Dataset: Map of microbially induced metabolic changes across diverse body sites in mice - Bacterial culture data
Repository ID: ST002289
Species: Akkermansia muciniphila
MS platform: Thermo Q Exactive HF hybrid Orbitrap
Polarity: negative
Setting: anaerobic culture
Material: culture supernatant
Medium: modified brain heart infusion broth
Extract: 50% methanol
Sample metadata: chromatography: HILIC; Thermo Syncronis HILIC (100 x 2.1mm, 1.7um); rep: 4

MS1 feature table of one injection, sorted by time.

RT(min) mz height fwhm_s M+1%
4.55 147.941 6.4e3 36 -
4.56 241.082 6.1e4 6 14
4.56 214.082 4.5e4 8 -
4.56 167.836 2.2e4 10 -
4.56 141.959 1.7e4 26 -
4.56 157.036 1.4e4 5 -
4.56 196.978 9.2e3 18 -
4.56 293.889 9.1e3 21 -
4.56 169.834 7.2e3 10 -
4.56 98.906 6.3e3 26 -
4.57 222.810 5.6e4 5 -
4.57 339.198 4.3e4 11 20
4.57 113.035 2.3e4 7 -
4.57 202.907 1.7e4 48 -
4.57 253.936 9.7e3 26 -
4.57 280.824 8.8e3 26 -
4.57 143.046 8.7e3 7 -
4.57 251.947 8.1e3 44 -
4.57 171.831 7.6e3 11 -
4.58 173.056 3.8e4 7 -
4.58 157.967 9.9e3 28 -
4.58 140.952 7.4e3 24 -
4.58 171.830 7.2e3 11 -
4.60 325.183 6.2e4 12 19
4.60 100.926 4.2e4 28 -
4.60 202.035 1.8e4 6 -
4.60 97.931 1.7e4 34 -
4.60 145.931 1.7e4 34 -
4.60 261.087 9.5e3 4 -
4.60 426.059 6.8e3 4 -
4.61 201.957 5.7e4 27 -
4.61 160.061 5.5e4 7 -
4.61 483.244 4.7e4 3 -
4.61 277.095 4.4e4 4 -
4.61 341.043 3.4e4 4 -
4.61 348.116 3.4e4 4 -
4.61 421.181 2.3e4 4 -
4.61 387.048 1.8e4 5 -
4.61 279.092 1.7e4 4 -
4.61 242.115 1.6e4 5 -
